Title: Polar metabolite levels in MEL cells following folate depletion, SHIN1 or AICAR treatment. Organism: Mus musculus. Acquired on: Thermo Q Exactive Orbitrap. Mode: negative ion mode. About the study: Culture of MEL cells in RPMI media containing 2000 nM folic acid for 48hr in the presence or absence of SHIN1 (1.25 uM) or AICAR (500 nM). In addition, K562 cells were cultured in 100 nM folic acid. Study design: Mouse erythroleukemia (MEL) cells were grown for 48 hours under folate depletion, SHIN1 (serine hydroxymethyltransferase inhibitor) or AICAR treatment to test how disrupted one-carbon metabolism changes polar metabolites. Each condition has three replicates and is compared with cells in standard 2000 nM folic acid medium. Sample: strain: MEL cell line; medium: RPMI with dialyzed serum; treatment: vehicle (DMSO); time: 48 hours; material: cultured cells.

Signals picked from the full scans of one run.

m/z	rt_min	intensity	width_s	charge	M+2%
162.960	13.60	7.0e4	42	-	-
189.004	13.63	9.1e5	12	1	-
115.003	13.63	7.1e5	12	1	-
145.014	13.63	5.2e5	49	1	-
292.977	13.63	1.6e5	12	-	-
370.955	13.63	9.8e4	10	-	-
142.998	13.65	4.8e5	31	1	-
287.004	13.65	1.5e5	25	1	-
431.046	13.68	1.4e5	15	1	-
331.042	13.68	1.0e5	15	1	-
160.025	13.68	6.5e4	43	-	-
140.983	13.70	1.9e5	15	1	-
244.993	13.70	1.4e5	13	-	-
186.004	13.73	2.4e5	76	-	-
94.993	13.73	1.9e5	107	-	-
155.994	13.77	6.8e4	79	-	-
232.924	13.85	3.5e5	204	-	-
308.995	13.85	7.3e4	111	-	-
301.050	13.85	7.3e4	29	-	-
154.947	13.87	4.2e5	201	-	-
237.124	13.87	1.9e5	321	-	-
229.035	13.87	1.3e5	41	-	-
251.015	13.90	1.5e5	22	-	-
174.102	13.90	1.3e5	19	-	-
202.035	13.90	9.2e4	22	-	-
213.084	13.90	6.8e4	21	-	-
195.086	13.92	5.9e5	22	1	-
369.198	13.92	3.3e5	16	1	-
173.957	13.92	1.9e5	210	1	-
164.056	13.92	1.7e5	28	-	-
156.078	13.92	1.6e5	18	-	-
235.078	13.92	1.5e5	28	-	-
379.206	13.92	1.3e5	16	-	-
174.954	13.92	1.2e5	219	-	-
182.109	13.92	8.3e4	19	-	-
391.180	13.92	7.6e4	18	-	-
521.327	13.92	6.8e4	13	1	-
229.061	13.92	6.5e4	22	-	-
138.093	13.95	2.0e5	19	-	-
293.175	13.95	1.9e5	379	1	-
347.216	13.95	1.4e5	15	1	-
205.094	13.95	1.1e5	22	-	-
127.999	13.95	1.0e5	67	-	-
96.977	13.97	1.7e5	49	-	-
178.059	13.97	1.3e5	21	-	-
314.015	13.97	1.0e5	49	-	-
289.020	13.99	1.7e5	16	1	-
479.072	13.99	1.1e5	15	1	-
408.042	14.02	6.3e4	13	-	-
509.082	14.02	6.2e4	13	-	-
317.015	14.09	3.7e5	25	1	-
170.993	14.09	2.8e5	18	1	-
235.953	14.09	2.2e5	113	-	-
301.020	14.12	1.2e5	40	-	-
314.999	14.12	1.2e5	21	1	-
272.041	14.17	1.2e5	16	1	-
346.041	14.19	6.8e4	18	-	-
300.036	14.19	6.2e4	21	-	-
259.009	14.22	1.8e5	22	1	-
270.025	14.22	1.0e5	18	-	-
315.047	14.24	1.5e5	15	1	-
329.015	14.24	1.2e5	44	-	-
336.057	14.24	8.4e4	19	-	-
100.986	14.27	3.4e5	6	-	-
273.025	14.27	2.7e5	19	1	-
99.009	14.29	3.1e5	10	-	-
255.014	14.31	7.6e4	45	-	-
347.026	14.34	3.6e5	16	1	-
99.009	14.41	2.9e5	15	-	-
89.024	14.46	3.2e5	12	-	-
227.019	14.46	8.9e4	46	-	-
96.977	14.49	1.5e5	24	-	-
345.010	14.49	1.3e5	60	-	-
319.031	14.51	2.7e5	15	1	-
298.913	14.51	6.6e4	181	-	-
310.902	14.54	6.6e4	203	-	-
271.009	14.56	5.0e5	21	1	-
196.976	14.56	6.4e4	10	-	-
100.986	14.61	3.7e5	9	-	-
272.883	14.64	3.7e5	96	-	-
116.928	14.64	3.3e5	63	-	-
89.024	14.64	3.2e5	7	-	-
99.009	14.64	2.8e5	24	-	-
95.980	14.64	2.1e5	24	-	-
195.906	14.64	1.8e5	96	-	-
350.860	14.64	9.4e4	100	1	-
273.883	14.64	8.2e4	55	-	-
75.009	14.66	4.5e5	19	-	-
192.911	14.66	6.1e4	49	-	-
333.010	14.71	1.1e5	27	1	-
276.931	14.74	8.0e4	265	-	-
89.024	14.79	2.8e5	6	-	-
336.898	14.79	8.1e4	245	-	-
96.977	14.81	1.3e5	16	-	-
112.937	14.89	1.1e5	18	-	-
392.047	14.96	6.1e4	18	-	-
95.980	15.01	2.0e5	6	-	-
89.024	15.04	2.9e5	15	-	-
89.024	15.11	2.8e5	6	-	-
99.009	15.11	2.5e5	12	-	-
